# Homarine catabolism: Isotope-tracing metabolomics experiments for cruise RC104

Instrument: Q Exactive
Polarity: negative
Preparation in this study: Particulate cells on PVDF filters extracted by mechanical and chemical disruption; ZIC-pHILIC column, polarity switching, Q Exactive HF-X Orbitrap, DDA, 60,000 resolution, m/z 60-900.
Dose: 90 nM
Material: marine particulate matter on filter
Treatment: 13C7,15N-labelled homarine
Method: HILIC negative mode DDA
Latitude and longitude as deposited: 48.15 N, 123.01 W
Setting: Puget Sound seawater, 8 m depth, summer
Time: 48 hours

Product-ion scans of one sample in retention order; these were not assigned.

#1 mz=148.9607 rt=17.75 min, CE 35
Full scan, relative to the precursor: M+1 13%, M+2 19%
Ion m/z  RA
74.9925  60
106.0397  2
148.9608  100

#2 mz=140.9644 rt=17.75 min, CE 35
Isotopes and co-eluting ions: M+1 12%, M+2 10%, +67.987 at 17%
Ion m/z  RA
63.9612  6
74.9925  100
140.9647  2

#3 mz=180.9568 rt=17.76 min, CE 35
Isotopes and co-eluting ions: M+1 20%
Ion m/z  RA
74.9925  100
93.0333  2
140.9644  42
158.9750  17
180.9571  4

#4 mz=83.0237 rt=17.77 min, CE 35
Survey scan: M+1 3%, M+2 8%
Ion m/z  RA
65.0132  2
65.9973  1
68.0003  1
83.0238  100

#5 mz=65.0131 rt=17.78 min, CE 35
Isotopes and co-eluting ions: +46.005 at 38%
Ion m/z  RA
64.0054  2
65.0132  100

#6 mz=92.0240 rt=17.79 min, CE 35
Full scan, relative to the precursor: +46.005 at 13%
Ion m/z  RA
50.0024  6
51.0058  2
65.0133  100
75.9890  2
92.0241  62

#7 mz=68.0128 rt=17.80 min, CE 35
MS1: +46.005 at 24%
Ion m/z  RA
50.0023  37
65.9972  3
68.0129  100

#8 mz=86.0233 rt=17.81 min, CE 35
Ion m/z  RA
54.6110  6
56.7094  6
62.2016  5
66.8887  7
72.8699  6
86.0234  100

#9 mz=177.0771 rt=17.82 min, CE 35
Ion m/z  RA
67.0288  2
76.9900  4
78.9175  3
82.0397  4
135.0664  3
136.0503  3
136.9389  100
136.9783  3
137.9396  5
148.9608  3
150.0662  5
150.9583  10
154.9495  4
177.0773  5

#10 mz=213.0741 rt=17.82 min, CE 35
Ion m/z  RA
63.9612  10
64.9690  21
65.9684  1
92.0493  3
93.0526  3
136.0426  3
137.0464  2
141.0005  3
142.0041  4
147.0997  7
149.1154  12
156.0115  2
157.0151  2
213.0779  100

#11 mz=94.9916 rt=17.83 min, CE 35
Ion m/z  RA
76.9688  100
94.9917  26

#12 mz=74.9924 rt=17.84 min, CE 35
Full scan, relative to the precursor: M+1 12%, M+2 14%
Ion m/z  RA
74.9925  100

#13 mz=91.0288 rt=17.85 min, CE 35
Ion m/z  RA
50.0024  17
51.9335  3
64.0180  4
74.9895  33
91.0289  100

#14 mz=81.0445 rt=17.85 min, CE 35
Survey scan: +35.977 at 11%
Ion m/z  RA
64.0181  5
65.0132  15
71.0496  1
81.0445  100

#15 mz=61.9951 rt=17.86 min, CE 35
Ion m/z  RA
60.9919  1
61.9871  100
61.9952  38

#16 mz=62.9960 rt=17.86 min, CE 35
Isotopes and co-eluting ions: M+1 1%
Ion m/z  RA
60.9919  1
62.9961  100

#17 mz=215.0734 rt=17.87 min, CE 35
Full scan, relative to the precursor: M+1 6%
Ion m/z  RA
65.9570  11
66.9648  21
93.0527  3
138.0386  3
142.9962  3
143.9997  5
144.0080  4
147.0997  8
148.9608  25
149.1153  13
174.9402  7
188.9537  3
192.9509  4
215.0735  100

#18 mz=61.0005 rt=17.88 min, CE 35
Ion m/z  RA
60.9918  100

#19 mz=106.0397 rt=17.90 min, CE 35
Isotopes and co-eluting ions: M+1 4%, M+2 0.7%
Ion m/z  RA
64.0180  10
65.0132  14
79.0288  1
106.0398  100

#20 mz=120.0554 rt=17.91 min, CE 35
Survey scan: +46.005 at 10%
Ion m/z  RA
61.9870  3
65.0132  4
65.0730  1
65.9972  2
79.0289  3
93.0082  1
94.9917  4
105.0320  2
120.0555  100

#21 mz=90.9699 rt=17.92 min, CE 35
Ion m/z  RA
50.0024  8
74.9895  8
90.9701  100

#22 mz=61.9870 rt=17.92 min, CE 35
Ion m/z  RA
60.9919  1
61.9871  100
61.9952  35

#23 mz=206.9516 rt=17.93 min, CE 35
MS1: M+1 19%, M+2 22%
Ion m/z  RA
74.9924  2
132.9832  7
148.9609  1
188.9413  1
206.9517  100

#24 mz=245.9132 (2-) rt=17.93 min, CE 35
Ion m/z  RA
74.9924  60
102.5860  8
191.9750  10
219.9336  28
228.9500  10
232.9233  100
233.4240  22
241.4413  14
241.9397  11
245.9124  21
254.4311  12
254.9297  18
338.8965  14
472.3812  8

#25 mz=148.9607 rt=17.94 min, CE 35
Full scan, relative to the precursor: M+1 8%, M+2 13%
Ion m/z  RA
74.9925  60
75.9932  2
106.0398  2
148.9608  100

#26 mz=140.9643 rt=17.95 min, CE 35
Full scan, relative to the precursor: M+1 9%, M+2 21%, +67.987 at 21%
Ion m/z  RA
63.9613  5
74.9925  100

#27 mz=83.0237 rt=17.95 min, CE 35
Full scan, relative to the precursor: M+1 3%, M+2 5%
Ion m/z  RA
65.0133  2
83.0238  100

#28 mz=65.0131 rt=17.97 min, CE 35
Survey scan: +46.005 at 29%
Ion m/z  RA
64.0054  3
64.9691  1
65.0132  100

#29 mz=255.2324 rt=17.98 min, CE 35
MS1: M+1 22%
Ion m/z  RA
74.9925  3
76.9899  1
148.9606  1
172.9757  1
188.9533  1
192.9505  1
214.9327  1
215.9434  1
217.8834  3
228.9328  1
241.9108  1
241.9227  3
242.9224  1
255.2327  100

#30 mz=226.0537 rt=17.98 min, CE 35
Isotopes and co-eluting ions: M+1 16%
Ion m/z  RA
57.0333  93
61.9871  2
64.9691  2
74.9925  7
92.0494  8
141.0005  27
152.9166  4
154.8855  2
156.0114  100
157.0506  2
199.0612  3
219.2582  8
226.0538  56

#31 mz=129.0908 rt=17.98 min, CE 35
Ion m/z  RA
59.0124  37
123.9373  37
129.0909  100

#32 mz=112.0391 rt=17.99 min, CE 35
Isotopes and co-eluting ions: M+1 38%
Ion m/z  RA
52.0270  20
54.6048  20
55.7120  21
64.1964  21
65.6161  24
68.9945  39
70.1193  21
70.2315  22
71.2144  19
73.2954  21
73.3217  20
84.3402  23
89.7657  22
112.0393  100

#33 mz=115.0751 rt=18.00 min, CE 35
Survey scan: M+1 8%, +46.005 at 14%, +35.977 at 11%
Ion m/z  RA
63.9272  5
71.0125  10
71.0489  21
73.0395  28
74.9925  57
115.0752  100

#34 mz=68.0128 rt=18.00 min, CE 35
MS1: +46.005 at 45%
Ion m/z  RA
50.0024  36
65.9973  3
68.0129  100

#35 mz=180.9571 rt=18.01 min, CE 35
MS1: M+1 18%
Ion m/z  RA
74.9925  100
140.9645  47
158.9752  15
180.9571  3

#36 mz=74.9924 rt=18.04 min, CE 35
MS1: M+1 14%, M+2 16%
Ion m/z  RA
74.9925  100

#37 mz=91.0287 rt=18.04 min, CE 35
Ion m/z  RA
50.0024  20
59.9660  6
64.0181  4
74.9895  39
91.0289  100

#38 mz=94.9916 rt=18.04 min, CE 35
Ion m/z  RA
76.9687  100
94.9917  25

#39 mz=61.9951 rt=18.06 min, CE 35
Ion m/z  RA
60.9918  1
61.9871  100
61.9951  37

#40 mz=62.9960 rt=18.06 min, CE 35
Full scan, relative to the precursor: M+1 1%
Ion m/z  RA
62.9961  100

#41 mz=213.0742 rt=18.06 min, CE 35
Ion m/z  RA
63.9612  9
64.9690  20
65.9684  2
92.0493  3
93.0526  4
136.0427  2
137.0462  2
141.0005  3
142.0040  5
147.0998  7
148.1121  2
149.1155  12
157.0152  2
213.0779  100

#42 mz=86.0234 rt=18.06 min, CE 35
Ion m/z  RA
63.0047  8
72.9652  8
81.8670  10
86.0235  100

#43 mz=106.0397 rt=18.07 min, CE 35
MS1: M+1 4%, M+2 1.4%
Ion m/z  RA
64.0180  10
65.0133  14
79.0289  1
106.0398  100

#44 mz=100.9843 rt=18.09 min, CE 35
Ion m/z  RA
56.9945  100
58.0285  65
60.9918  46
64.0245  16
74.9926  100
87.1247  18

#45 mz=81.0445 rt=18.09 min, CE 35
Ion m/z  RA
55.9772  1
64.0181  5
65.0132  17
81.0445  100

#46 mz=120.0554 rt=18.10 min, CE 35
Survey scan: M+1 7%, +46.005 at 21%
Ion m/z  RA
53.9709  1
65.0133  4
74.9535  1
79.0289  5
93.0082  2
94.9918  5
96.0224  1
120.0555  100

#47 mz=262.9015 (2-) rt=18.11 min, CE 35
Ion m/z  RA
74.9925  33
156.9420  14
222.9144  66
223.9317  15
236.9213  57
245.4389  13
249.9107  100
250.4114  17
258.4291  25
258.9274  40
259.4277  16
271.9040  12
271.9178  29
280.9203  26

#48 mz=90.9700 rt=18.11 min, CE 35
Ion m/z  RA
50.0024  5
56.0597  1
67.0175  1
74.9895  9
85.9184  1
90.9700  100

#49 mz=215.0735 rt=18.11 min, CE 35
Ion m/z  RA
65.9570  14
66.9648  23
74.9925  3
93.0526  4
138.0384  3
142.9962  4
143.9996  6
144.0079  4
147.0997  9
148.9608  27
149.1154  14
174.9404  7
192.9509  4
215.0735  100

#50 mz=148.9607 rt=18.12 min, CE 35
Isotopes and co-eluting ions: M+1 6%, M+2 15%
Ion m/z  RA
74.9925  56
75.9933  1
106.0397  3
148.9608  100

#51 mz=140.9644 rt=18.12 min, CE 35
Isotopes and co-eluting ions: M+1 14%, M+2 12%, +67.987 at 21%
Ion m/z  RA
63.9611  5
74.9925  100

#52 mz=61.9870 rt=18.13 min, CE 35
Ion m/z  RA
60.9919  1
61.9871  100
61.9952  38

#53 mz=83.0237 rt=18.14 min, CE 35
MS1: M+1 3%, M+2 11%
Ion m/z  RA
65.0132  1
68.0003  1
83.0238  100

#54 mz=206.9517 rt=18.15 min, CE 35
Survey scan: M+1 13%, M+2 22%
Ion m/z  RA
74.9925  1
132.9833  7
188.9410  1
206.9518  100

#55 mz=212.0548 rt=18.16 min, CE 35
Ion m/z  RA
63.9612  45
64.9690  100
92.0493  28
93.0333  3
134.0269  3
136.0427  21
141.0005  39
146.0965  38
148.1122  60
156.0116  19

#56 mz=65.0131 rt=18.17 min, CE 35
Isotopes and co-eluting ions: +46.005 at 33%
Ion m/z  RA
64.0054  2
64.9690  1
65.0132  100

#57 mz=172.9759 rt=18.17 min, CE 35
Ion m/z  RA
65.0133  7
67.0289  4
74.9926  52
90.9701  22
91.0288  4
119.0241  5
132.0556  13
132.9833  100
133.9840  4
146.0350  8
146.0715  5
154.9465  14
154.9588  15
172.9760  92

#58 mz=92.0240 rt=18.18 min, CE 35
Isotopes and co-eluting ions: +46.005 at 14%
Ion m/z  RA
50.0024  6
51.0057  2
65.0133  100
92.0241  61

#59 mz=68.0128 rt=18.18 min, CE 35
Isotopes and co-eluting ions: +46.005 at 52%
Ion m/z  RA
50.0024  40
65.9973  3
68.0129  100

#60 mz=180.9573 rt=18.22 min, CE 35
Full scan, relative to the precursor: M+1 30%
Ion m/z  RA
74.9925  100
140.9645  44
158.9752  16
180.9573  4

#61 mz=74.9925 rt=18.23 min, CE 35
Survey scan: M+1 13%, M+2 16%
Ion m/z  RA
74.9925  100

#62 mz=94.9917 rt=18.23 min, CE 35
Ion m/z  RA
76.9688  100
94.9917  29

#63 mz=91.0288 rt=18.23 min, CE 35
Ion m/z  RA
50.0024  21
57.9320  2
59.9660  3
64.0180  4
74.9895  26
91.0288  100

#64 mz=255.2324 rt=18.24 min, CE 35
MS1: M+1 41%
Ion m/z  RA
74.9925  3
76.9901  1
148.9608  2
172.9758  1
188.9537  1
214.9329  1
215.9430  1
216.7569  3
228.9329  1
229.9434  1
241.9112  1
241.9227  3
241.9354  1
255.2327  100

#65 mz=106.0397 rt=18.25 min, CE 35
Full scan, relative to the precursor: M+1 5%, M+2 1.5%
Ion m/z  RA
53.0230  1
64.0180  12
65.0132  14
65.0464  1
71.9185  1
79.0290  1
87.9242  1
98.0941  1
106.0398  100

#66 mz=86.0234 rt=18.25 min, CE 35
Ion m/z  RA
52.3127  5
54.7856  5
55.8160  5
56.3972  5
61.6446  5
64.1297  5
64.7432  7
73.0987  6
86.0235  100

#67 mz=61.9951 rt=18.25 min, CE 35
Ion m/z  RA
60.9919  1
61.9871  100
61.9952  35

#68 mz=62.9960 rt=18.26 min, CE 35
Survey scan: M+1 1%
Ion m/z  RA
62.9961  100

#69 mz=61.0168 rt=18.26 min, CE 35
Ion m/z  RA
60.9918  100

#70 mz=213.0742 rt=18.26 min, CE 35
Ion m/z  RA
63.9612  10
64.9690  21
65.9683  1
92.0492  3
93.0526  3
136.0427  2
137.0463  2
141.0005  3
142.0040  5
147.0997  7
149.1154  12
156.0115  2
157.0151  2
213.0779  100

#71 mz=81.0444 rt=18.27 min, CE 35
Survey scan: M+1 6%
Ion m/z  RA
64.0181  5
65.0133  17
81.0445  100

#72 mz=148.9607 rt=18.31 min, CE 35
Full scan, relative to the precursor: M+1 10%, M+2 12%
Ion m/z  RA
74.9925  56
75.9933  1
106.0398  2
107.0238  1
148.9608  100

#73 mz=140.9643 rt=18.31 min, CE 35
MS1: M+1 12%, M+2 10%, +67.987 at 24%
Ion m/z  RA
63.9612  5
74.9925  100
75.9934  3
99.0552  3
114.0088  2

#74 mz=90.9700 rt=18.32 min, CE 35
Ion m/z  RA
50.0023  4
55.0736  1
64.0180  2
72.9467  1
73.0216  1
74.9895  9
90.9701  100

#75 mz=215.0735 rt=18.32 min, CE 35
Ion m/z  RA
65.9570  11
66.9648  23
74.9925  3
93.0526  3
138.0383  3
142.9962  3
143.9998  4
144.0079  5
147.0998  7
148.9608  26
149.1154  13
174.9402  6
192.9507  4
215.0735  100

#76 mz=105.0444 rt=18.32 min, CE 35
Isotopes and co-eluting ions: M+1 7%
Ion m/z  RA
56.9386  1
57.0839  1
62.9257  1
64.0180  27
65.0132  5
78.0336  3
105.0445  100

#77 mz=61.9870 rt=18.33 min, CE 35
Ion m/z  RA
60.9919  1
61.9871  100
61.9952  37

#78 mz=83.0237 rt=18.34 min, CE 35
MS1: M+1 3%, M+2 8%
Ion m/z  RA
65.0133  2
65.9973  1
83.0238  100

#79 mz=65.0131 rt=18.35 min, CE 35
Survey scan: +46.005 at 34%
Ion m/z  RA
64.0054  2
65.0132  100

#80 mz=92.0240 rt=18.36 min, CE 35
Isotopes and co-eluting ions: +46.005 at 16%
Ion m/z  RA
50.0023  8
65.0133  100
92.0241  58

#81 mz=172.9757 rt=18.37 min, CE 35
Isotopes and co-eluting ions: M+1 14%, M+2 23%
Ion m/z  RA
65.0133  6
74.9925  49
90.9701  21
91.0288  5
106.0398  4
119.0238  5
132.0556  11
132.9832  100
133.9841  4
146.0349  9
146.0713  4
154.9466  11
154.9587  18
172.9759  90

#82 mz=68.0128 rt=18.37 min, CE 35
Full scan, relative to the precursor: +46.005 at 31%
Ion m/z  RA
50.0024  40
65.9972  3
68.0129  100

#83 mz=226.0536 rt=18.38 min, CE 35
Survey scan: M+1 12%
Ion m/z  RA
57.0333  88
63.9611  4
64.9690  2
74.9925  7
92.0492  9
141.0004  27
152.9165  4
156.0114  100
157.0499  3
201.0114  2
219.9948  5
226.0537  54

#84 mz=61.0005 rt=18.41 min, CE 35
Ion m/z  RA
60.9918  100

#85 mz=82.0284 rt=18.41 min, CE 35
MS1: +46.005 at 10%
Ion m/z  RA
64.0180  6
65.9973  9
66.0085  5
67.0215  1
67.0876  1
70.0326  2
82.0285  100

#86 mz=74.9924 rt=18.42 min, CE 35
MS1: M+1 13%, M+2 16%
Ion m/z  RA
74.9925  100

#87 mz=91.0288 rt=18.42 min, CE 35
Ion m/z  RA
50.0024  30
51.0723  3
59.9658  4
64.0180  7
74.9895  39
91.0288  100

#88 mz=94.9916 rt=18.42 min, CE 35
Ion m/z  RA
76.9687  100
94.9917  32

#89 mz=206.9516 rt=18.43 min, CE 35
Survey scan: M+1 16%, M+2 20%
Ion m/z  RA
74.9924  2
132.9832  6
206.9517  100

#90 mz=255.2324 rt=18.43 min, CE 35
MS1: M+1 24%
Ion m/z  RA
74.9926  3
76.9901  1
148.9609  2
172.9760  2
192.9508  1
194.9581  1
215.9433  1
228.9335  2
228.9440  1
229.9328  1
241.9104  1
241.9232  4
250.9270  1
255.2327  100

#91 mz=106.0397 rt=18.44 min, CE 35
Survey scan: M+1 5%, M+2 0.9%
Ion m/z  RA
64.0180  10
65.0133  15
79.0288  1
106.0398  100
